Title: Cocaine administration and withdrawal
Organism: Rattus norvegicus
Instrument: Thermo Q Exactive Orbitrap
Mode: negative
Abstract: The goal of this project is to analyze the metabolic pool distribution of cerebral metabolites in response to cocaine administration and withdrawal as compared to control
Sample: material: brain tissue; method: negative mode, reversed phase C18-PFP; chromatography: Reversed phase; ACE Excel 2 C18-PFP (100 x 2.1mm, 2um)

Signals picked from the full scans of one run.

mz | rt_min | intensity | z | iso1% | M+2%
454.1 | 1.48 | 2.7e4 | 1 | 22 | 8
160.1 | 1.48 | 1.5e4 | - | - | -
290.1 | 1.48 | 1.2e4 | - | - | -
331.2 | 1.48 | 9.7e3 | - | - | -
769.1 | 1.48 | 8.1e3 | 1 | 63 | -
482.0 | 1.49 | 1.2e4 | 1 | 32 | -
400.1 | 1.49 | 9.2e3 | 1 | 34 | -
317.2 | 1.49 | 6.2e3 | - | - | -
201.1 | 1.49 | 5.8e3 | - | - | -
494.9 | 1.50 | 1.7e4 | 1 | 25 | -
236.1 | 1.50 | 1.6e4 | 1 | 19 | -
453.2 | 1.50 | 1.2e4 | - | - | -
224.1 | 1.50 | 1.2e4 | - | - | -
469.9 | 1.50 | 9.0e3 | - | - | -
394.1 | 1.50 | 8.6e3 | - | - | -
484.1 | 1.50 | 7.9e3 | - | - | -
272.2 | 1.50 | 6.9e3 | - | - | -
440.2 | 1.51 | 2.3e4 | 1 | 25 | -
686.4 | 1.51 | 6.8e3 | - | - | -
688.1 | 1.51 | 6.7e3 | - | - | -
221.2 | 1.51 | 2.7e4 | - | - | -
465.2 | 1.51 | 1.5e4 | 1 | 45 | -
540.9 | 1.51 | 1.1e4 | - | - | -
256.2 | 1.51 | 8.2e3 | - | - | -
887.0 | 1.51 | 6.4e3 | 1 | 54 | -
167.1 | 1.52 | 2.8e4 | 1 | 15 | -
324.1 | 1.52 | 2.5e4 | 1 | 18 | 11
289.2 | 1.52 | 1.6e4 | - | - | -
629.0 | 1.52 | 7.5e3 | - | - | -
216.0 | 1.53 | 3.6e4 | 1 | 17 | -
475.2 | 1.53 | 1.0e4 | - | - | -
419.2 | 1.53 | 9.2e3 | 1 | 22 | -
700.1 | 1.53 | 8.1e3 | 1 | 46 | -
197.1 | 1.53 | 7.2e3 | - | - | -
719.9 | 1.53 | 5.9e3 | - | - | -
622.0 | 1.54 | 2.4e4 | 1 | 32 | 16
350.1 | 1.54 | 2.2e4 | 1 | 23 | 17
302.1 | 1.54 | 1.0e4 | - | - | -
229.2 | 1.54 | 6.4e3 | - | - | -
206.1 | 1.55 | 2.0e4 | 1 | 15 | -
